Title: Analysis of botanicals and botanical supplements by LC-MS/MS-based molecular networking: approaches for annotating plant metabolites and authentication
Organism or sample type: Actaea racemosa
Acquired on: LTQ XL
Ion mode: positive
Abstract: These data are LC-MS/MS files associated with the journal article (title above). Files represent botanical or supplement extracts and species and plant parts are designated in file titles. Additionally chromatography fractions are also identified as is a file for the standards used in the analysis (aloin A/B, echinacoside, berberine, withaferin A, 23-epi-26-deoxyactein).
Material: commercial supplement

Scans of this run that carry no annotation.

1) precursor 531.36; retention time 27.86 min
High: 531.37 411.49 463.25 513.50 522.18 498.49
Mid: 451.39 486.59 471.63 345.31 427.47 429.40 452.42 446.42 499.45 512.48 428.38 493.71 337.67 193.04 307.48 473.52 443.55 501.62 343.41 195.22 412.45
Low: 485.36 298.58 462.48 456.67 522.87 277.20 457.61 316.27 399.12

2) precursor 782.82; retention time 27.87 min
High: 751.77 747.56 601.66 725.78 461.30 531.60 782.69 723.77 765.07 334.15
Mid: 657.18 700.10 642.93 731.30 693.88 690.59 774.25 685.72 714.19 433.37 763.75 722.67 468.63 502.67 718.41 724.86 654.45 765.83 609.06 223.16 526.05 755.56 715.18 500.07
Low: 736.93 381.32

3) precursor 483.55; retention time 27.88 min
High: 329.23
Mid: 343.26 330.26 451.35
Low: 170.99 227.10 465.64 415.08 483.32 344.49 425.22 195.21 371.42 466.76 365.18 311.19 399.21 367.35 450.56 251.03 283.62 452.29 392.84

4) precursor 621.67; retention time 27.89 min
High: 621.59
Mid: 501.52 415.92 491.49 475.54 561.56 589.10 538.96
Low: 576.21 570.29 414.40 574.06 207.14 562.79 612.65 500.47 310.51 486.32 369.73 282.57 403.12 507.33 585.78 342.57 553.19 499.50 589.75 539.61 493.28 584.60 558.44 540.47 602.58 552.27 529.12 599.60

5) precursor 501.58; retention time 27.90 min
High: 501.41 413.37 399.25 441.32 427.29
Mid: 483.30 385.36 455.38 469.41 398.16 412.74 415.50
Low: 339.95 383.25 443.50 384.17 227.17 283.02 397.45 457.43 401.31 387.25 312.36 411.41 311.43 439.19 341.34 345.23 329.24 470.59 368.25 364.57 343.21 484.60 369.37 471.37

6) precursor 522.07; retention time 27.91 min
High: 298.37 270.48 453.24 489.48 513.17 173.08
Mid: 504.38 505.66 301.12 503.48 461.49 283.19 359.41 463.29 456.47 448.37 311.40 309.55 268.52 251.20 275.10 490.39
Low: 514.01 454.44 422.80 285.47 486.59 479.57 289.09 521.81 378.41 341.31 485.48 282.10 254.09 225.99

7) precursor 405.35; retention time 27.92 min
High: 373.40
Mid: 387.49 336.92 361.23 347.28 374.52
Low: 317.31 246.94 354.75 345.52 283.34 330.40 293.13 138.10 284.34 289.21 386.87 275.25 285.33 301.17 180.39 261.29 307.45 179.08 341.50 372.76 359.46 237.19 360.48 322.41 300.26 189.15 329.26 364.26 201.02 271.12

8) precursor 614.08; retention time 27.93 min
High: 581.61 582.57 525.41 603.72 497.15
Mid: 427.39 553.33 578.70 311.24 550.30 585.11 597.59 479.50 595.70 284.30 453.75 585.94 576.58 451.47 596.67 551.45 409.63 441.41 486.58 443.72 546.15 333.24 487.55 259.39 337.04
Low: 513.60 455.61 307.33 312.34 266.00 410.25

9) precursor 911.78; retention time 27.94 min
High: 911.79
Mid: 852.04 854.10 893.97 852.93
Low: 892.83 879.91 828.35 837.60 851.14 755.28 655.67 597.54 811.85 696.95 769.79 843.08 511.37 876.21 585.89 849.87 319.45 796.11 867.90 779.00 613.53 895.81 865.07 800.00 291.23 870.77 881.31 393.35 867.26 827.15 839.03

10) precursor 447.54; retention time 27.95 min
High: 379.14 411.39 363.33
Mid: 279.18 364.28 415.26 311.06 447.45 429.47 288.87 431.28 306.98 140.86
Low: 195.11 389.35 412.58 148.89 242.95 380.14 430.48 422.46 344.34 287.88 361.17 416.00 179.10 290.99 387.25 359.27 319.16 174.90 371.05 249.08 403.44 400.45 280.16

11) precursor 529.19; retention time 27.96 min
High: 283.24 497.44 461.18 445.38
Mid: 193.06 284.26 520.11 511.54 413.46 311.35 277.17 469.48 441.27 455.30 358.70
Low: 429.26 496.44 510.94 489.27 307.32 529.56 513.00 265.25 482.83 293.31 399.13 397.21 483.60 453.33 457.43 232.25 471.53 340.91 396.50 443.89 300.49

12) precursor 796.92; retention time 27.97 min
High: 796.79 739.78
Mid: 779.79 766.04 676.43
Low: 661.04 660.21 781.00 622.50 721.94 699.99 659.19 728.57 737.78 778.14 755.56 741.76 729.35 785.90 753.73 677.11 642.83 764.50 712.58 749.82 767.85 678.05 762.00 605.41 514.78 529.73 541.65 554.78 604.10 501.52 513.39
